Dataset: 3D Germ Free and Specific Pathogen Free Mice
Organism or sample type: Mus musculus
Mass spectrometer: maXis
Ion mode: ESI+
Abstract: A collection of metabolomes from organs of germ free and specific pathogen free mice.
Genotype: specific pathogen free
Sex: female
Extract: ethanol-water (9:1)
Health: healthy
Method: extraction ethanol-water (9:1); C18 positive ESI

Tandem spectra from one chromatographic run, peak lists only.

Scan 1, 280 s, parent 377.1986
103.047 12
107.054 23
108.055 10
128.991 9
134.828 9
135.085 100
141.023 11
144.051 15
148.075 9
154.945 8
164.940 10
179.001 10
191.108 8
195.097 9
202.125 11
209.118 26
210.121 10
219.051 12
243.148 8
272.940 12
289.120 10
355.873 10

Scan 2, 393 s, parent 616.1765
135.080 12
205.249 10
253.022 13
263.077 12
274.104 15
300.192 10
315.908 11
343.123 10
343.160 10
357.145 13
358.142 11
390.968 10
433.240 11
479.143 10
498.160 12
504.779 12
513.746 11
557.162 59
557.236 12
558.168 25
614.171 17
616.175 100

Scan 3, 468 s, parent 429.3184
57.040 12
135.086 11
143.991 8
184.079 8
187.063 7
187.084 8
191.146 10
193.196 9
218.866 8
242.212 9
265.260 8
285.138 10
289.982 7
311.152 7
324.326 21
327.084 6
340.220 7
353.080 8
354.164 10
371.195 6
407.818 6
429.316 100

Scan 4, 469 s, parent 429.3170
118.999 8
123.124 11
124.123 10
159.076 8
179.070 12
215.952 7
229.083 10
249.107 9
277.255 10
283.261 10
313.168 12
324.323 16
325.327 9
326.329 9
334.135 9
334.826 9
337.242 13
345.047 11
367.294 10
387.317 9
411.253 11
429.317 100

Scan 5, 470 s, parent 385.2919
85.109 8
123.078 10
123.128 10
130.070 9
131.085 9
135.121 9
164.938 8
180.907 9
185.135 9
202.241 7
208.137 9
233.042 8
235.991 8
313.749 9
314.221 9
324.325 17
325.332 8
326.330 8
329.238 9
344.203 8
383.275 10
385.292 100

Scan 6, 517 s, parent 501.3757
137.969 8
144.935 8
159.084 6
168.914 7
185.133 6
195.998 8
201.028 7
245.236 9
263.203 6
283.262 6
284.824 6
285.871 6
301.140 8
311.185 7
341.109 9
350.237 9
366.858 7
441.196 7
444.233 7
458.268 8
498.267 6
501.375 100

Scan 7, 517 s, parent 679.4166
111.123 8
164.933 8
184.075 16
190.055 8
209.123 7
219.199 7
237.108 7
247.132 9
287.056 7
301.137 8
303.144 7
319.160 7
327.276 9
345.403 8
349.230 7
351.164 7
353.182 8
389.077 8
522.152 8
661.500 7
677.400 10
679.420 100

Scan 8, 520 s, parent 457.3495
137.069 12
138.114 10
145.103 9
173.102 12
174.044 11
176.027 11
199.029 11
203.147 11
209.143 11
217.214 8
243.083 8
260.854 7
273.150 10
288.860 8
292.201 7
323.185 8
347.171 10
412.320 7
417.218 7
437.887 9
455.333 9
457.351 100

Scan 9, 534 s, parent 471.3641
81.076 12
97.071 14
108.091 16
124.092 12
137.137 13
139.120 14
142.951 13
193.155 15
207.112 12
223.127 12
231.948 13
291.165 11
311.128 11
329.126 12
347.289 11
374.154 14
386.180 11
389.174 11
389.657 11
390.124 14
407.394 11
471.359 100

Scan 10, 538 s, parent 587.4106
95.089 13
142.939 14
164.939 12
185.081 12
199.158 13
200.107 12
200.971 12
204.143 13
223.130 13
244.132 12
260.171 14
280.159 22
301.147 13
310.263 13
333.309 12
351.153 12
353.261 12
376.307 14
421.260 26
455.333 13
495.197 14
587.415 100

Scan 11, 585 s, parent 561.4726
81.076 42
86.906 46
105.080 44
109.106 40
133.110 48
151.076 46
153.095 56
179.071 100
235.141 42
239.093 77
276.122 90
309.200 59
355.154 50
362.239 41
388.249 63
391.225 43
443.312 42
446.254 56
448.266 74
468.486 46
500.371 81
559.383 53

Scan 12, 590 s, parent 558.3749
72.947 12
190.124 19
197.084 15
201.205 12
208.130 24
218.122 24
219.101 14
234.111 16
236.130 57
237.136 13
252.123 13
254.139 72
386.228 17
388.241 65
389.260 22
448.266 52
448.360 16
449.284 16
499.352 16
500.369 100
501.366 19
558.374 29

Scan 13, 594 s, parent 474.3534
92.980 9
95.089 9
121.020 10
124.089 9
136.121 9
137.010 9
137.066 10
151.111 9
153.062 9
161.134 10
175.097 9
177.170 13
250.103 20
271.152 12
337.946 9
362.229 27
363.233 15
429.363 11
441.319 9
471.326 16
471.361 16
474.353 100

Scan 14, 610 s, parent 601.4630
96.928 9
123.082 12
124.099 11
148.981 9
181.092 10
185.081 9
235.042 11
251.124 9
255.275 9
266.171 9
274.183 11
295.242 11
319.141 10
335.256 10
402.342 10
411.012 9
415.271 9
433.361 10
445.359 9
569.386 10
574.440 12
601.465 100

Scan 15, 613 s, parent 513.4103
125.075 3
135.135 3
172.072 3
179.107 4
181.089 3
202.894 4
208.114 3
209.083 4
213.018 3
257.270 4
265.115 4
277.146 4
298.884 3
307.258 4
312.149 4
343.167 3
427.191 3
455.390 3
491.129 3
510.811 3
510.991 3
513.410 100

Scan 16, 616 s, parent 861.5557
156.095 11
163.120 11
186.127 9
204.109 12
247.126 10
316.707 10
415.176 87
416.180 14
471.237 80
472.240 36
518.316 11
527.299 100
528.306 35
532.239 9
564.229 45
581.239 19
582.247 16
619.285 13
620.287 19
637.302 16
675.351 20
693.376 13

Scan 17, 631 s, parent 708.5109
156.095 4
219.102 4
295.188 4
440.204 6
441.211 5
495.268 40
496.270 14
551.325 80
552.330 21
553.332 12
607.393 82
608.393 45
608.492 4
609.396 11
610.391 5
663.454 100
664.454 39
665.461 10
706.483 7
708.507 8

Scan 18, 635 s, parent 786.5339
58.924 5
76.081 6
87.052 5
117.095 5
123.093 10
124.092 100
125.094 8
140.077 6
142.937 5
184.078 13
185.081 5
236.988 5
261.079 5
274.097 5
329.159 5
341.219 5
456.308 5
495.268 5
496.267 5
551.318 7
607.396 6
663.461 6

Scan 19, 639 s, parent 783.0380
83.009 14
87.046 16
117.094 13
123.091 14
124.091 100
125.090 17
145.086 19
157.126 16
176.140 14
184.076 22
200.120 37
203.131 22
233.189 23
261.166 24
287.179 19
407.288 16
415.205 14
615.441 14
659.152 14
663.452 43
667.205 14
781.522 16

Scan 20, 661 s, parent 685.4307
81.036 11
140.098 14
190.917 11
258.159 13
259.013 13
283.083 11
289.940 12
343.130 11
348.982 12
354.975 12
372.354 13
391.288 12
416.075 12
431.283 11
478.217 11
530.539 11
680.096 14
681.958 11
683.424 14
683.559 14
683.906 13
685.430 100

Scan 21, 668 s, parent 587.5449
97.068 16
123.948 13
135.012 13
138.071 16
153.052 13
158.966 16
244.034 20
251.008 13
255.058 13
262.109 15
277.056 16
286.926 14
305.229 14
312.924 13
359.228 13
365.125 14
385.241 15
400.257 13
427.157 16
543.433 14
585.431 13
587.541 100

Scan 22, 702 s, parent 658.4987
107.966 17
132.987 15
151.150 16
163.001 14
221.006 14
225.076 20
226.258 17
316.691 17
331.165 15
386.171 15
432.228 22
455.169 14
467.297 17
486.181 15
487.321 15
544.359 23
546.376 19
548.366 14
549.339 14
551.326 15
656.487 39
658.495 100

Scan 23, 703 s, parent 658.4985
161.022 14
165.066 11
175.005 11
177.051 11
184.986 15
189.060 14
217.040 12
221.005 13
225.079 19
243.066 12
256.995 16
269.087 14
328.772 14
355.208 21
359.145 11
423.280 12
504.781 13
544.355 16
546.371 18
655.566 15
656.482 36
658.502 100

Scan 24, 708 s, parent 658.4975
133.068 17
148.984 23
218.922 12
227.087 13
233.175 13
246.010 12
280.911 13
309.167 12
355.216 14
357.140 12
371.157 14
385.187 14
395.192 13
407.910 15
409.171 13
423.018 13
490.327 13
542.970 13
546.373 29
547.391 18
617.385 16
658.499 100

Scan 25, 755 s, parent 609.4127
163.007 11
249.069 12
261.136 11
262.172 12
282.313 25
283.332 16
303.005 13
343.178 12
349.237 11
366.907 12
405.998 11
419.991 11
425.267 11
454.488 12
477.230 16
477.265 12
486.195 11
520.582 20
526.516 12
539.614 11
606.402 12
609.412 100

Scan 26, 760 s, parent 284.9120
80.951 74
90.983 85
95.096 100
97.106 95
101.101 78
107.085 76
109.108 77
115.114 87
118.071 87
151.114 85
162.118 83
165.131 94
170.201 82
193.098 76
198.998 70
217.111 73
240.233 72
242.136 72
244.129 86
245.111 74
251.211 72
279.914 68

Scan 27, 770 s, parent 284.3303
79.935 14
106.071 13
109.108 13
123.041 14
131.088 16
157.108 17
183.102 13
183.183 11
228.126 14
228.153 16
229.045 15
240.231 14
240.264 14
241.227 15
243.149 11
244.120 12
244.166 13
250.871 13
282.080 11
282.163 21
282.195 12
284.331 100

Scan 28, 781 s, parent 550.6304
89.045 12
90.100 16
96.930 14
158.967 40
165.014 13
168.146 15
183.062 12
202.104 17
202.910 12
216.980 18
242.851 12
260.073 17
262.924 13
273.145 12
276.993 12
283.170 13
288.986 12
401.026 15
486.352 12
531.265 12
547.384 12
550.633 100

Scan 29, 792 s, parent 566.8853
90.981 27
124.938 13
158.966 51
159.971 19
179.107 12
195.113 16
208.091 12
214.112 12
215.044 12
224.013 21
226.953 100
228.965 12
243.141 12
245.997 13
252.872 17
301.176 14
301.905 11
359.989 14
385.245 12
393.143 14
431.391 15
500.276 11
